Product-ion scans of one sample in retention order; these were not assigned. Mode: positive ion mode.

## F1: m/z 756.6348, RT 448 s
strong (>30%): 576.567 738.618
medium (5-30%): 184.072 236.238 264.268 558.557 594.585 615.563
weak (<5%): 560.573

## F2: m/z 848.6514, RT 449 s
strong (>30%): 848.649
medium (5-30%): 184.074 790.622
weak (<5%): 789.613 845.932

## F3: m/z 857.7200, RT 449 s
strong (>30%): 799.661
medium (5-30%): 184.074

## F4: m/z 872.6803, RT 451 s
strong (>30%): 814.631
medium (5-30%): 184.073 872.675

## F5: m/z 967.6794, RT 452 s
strong (>30%): 773.651
medium (5-30%): 184.073 967.681

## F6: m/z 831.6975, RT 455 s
strong (>30%): 773.650 831.686
medium (5-30%): 184.073

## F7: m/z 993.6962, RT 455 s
strong (>30%): 799.662
medium (5-30%): 184.074 993.692

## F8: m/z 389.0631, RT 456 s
strong (>30%): 195.036
medium (5-30%): 116.968 371.054 389.065
weak (<5%): 134.979

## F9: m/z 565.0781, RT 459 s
strong (>30%): 371.053
medium (5-30%): 195.036 329.007 565.080
weak (<5%): 116.967 268.951 310.998 353.043

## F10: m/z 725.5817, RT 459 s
strong (>30%): 665.456 666.489 725.591
medium (5-30%): 59.064 312.306 496.274 542.474 553.351 609.410 664.454

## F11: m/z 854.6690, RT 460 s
strong (>30%): 796.612 854.661
medium (5-30%): 184.074
weak (<5%): 794.613 818.538

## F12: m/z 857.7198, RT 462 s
strong (>30%): 799.666
medium (5-30%): 184.073 195.035 857.715

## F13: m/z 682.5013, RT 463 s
strong (>30%): 665.457
medium (5-30%): 496.266 497.272 552.333 553.329 609.395
weak (<5%): 608.391 664.457

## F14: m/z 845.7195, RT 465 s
strong (>30%): 787.664
medium (5-30%): 184.073 845.716

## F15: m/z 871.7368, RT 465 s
strong (>30%): 813.680
medium (5-30%): 184.073 871.733

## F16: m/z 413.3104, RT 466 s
strong (>30%): 232.982 293.006 404.304 413.312
medium (5-30%): 148.888 162.947 222.018 250.989 264.269 353.022

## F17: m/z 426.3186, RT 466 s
strong (>30%): 426.319
medium (5-30%): 162.947 264.268 417.312
weak (<5%): 86.099 118.920 184.080 222.016 307.207 404.335

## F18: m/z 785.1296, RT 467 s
strong (>30%): 184.072
weak (<5%): 185.074 643.581 644.612 734.551 782.534 782.581

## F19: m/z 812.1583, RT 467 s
strong (>30%): 184.073 787.669 788.669 809.650 810.654
medium (5-30%): 750.579 751.582 776.596 777.600 812.164

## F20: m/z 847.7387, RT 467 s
strong (>30%): 789.673
medium (5-30%): 184.074 788.668
weak (<5%): 185.076 789.592

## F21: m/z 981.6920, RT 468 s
strong (>30%): 787.667
medium (5-30%): 184.073 981.690

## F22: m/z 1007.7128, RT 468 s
strong (>30%): 813.682
medium (5-30%): 184.073 1007.709

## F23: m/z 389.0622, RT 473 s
strong (>30%): 116.968 195.037
medium (5-30%): 371.054 389.067
weak (<5%): 134.979 152.989

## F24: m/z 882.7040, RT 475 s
strong (>30%): 824.651
medium (5-30%): 184.073 882.697

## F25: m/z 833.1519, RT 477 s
strong (>30%): 833.154
medium (5-30%): 184.074 361.272
weak (<5%): 472.360 473.350 774.609 803.620 814.657 828.696 831.000

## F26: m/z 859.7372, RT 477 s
strong (>30%): 801.679
medium (5-30%): 184.074 859.728

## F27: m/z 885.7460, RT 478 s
strong (>30%): 827.694
medium (5-30%): 184.073 885.744
weak (<5%): 825.664

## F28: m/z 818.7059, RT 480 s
strong (>30%): 184.072 760.575
medium (5-30%): 185.076 186.078 633.576 640.599 656.635 776.602 801.685 813.675

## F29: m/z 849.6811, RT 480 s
strong (>30%): 849.673
medium (5-30%): 666.613 790.602
weak (<5%): 184.073 791.642

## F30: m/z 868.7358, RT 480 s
strong (>30%): 184.074 810.597
medium (5-30%): 666.602 792.659
weak (<5%): 666.639 790.606 808.674 808.704 836.675 849.690

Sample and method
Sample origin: Homo sapiens
Treatment: electroconvulsive therapy
Material: blood plasma
Clinical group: treatment-resistant depression
Method: QTOF positive mode
Time: about 3 weeks, before tenth ECT
Project: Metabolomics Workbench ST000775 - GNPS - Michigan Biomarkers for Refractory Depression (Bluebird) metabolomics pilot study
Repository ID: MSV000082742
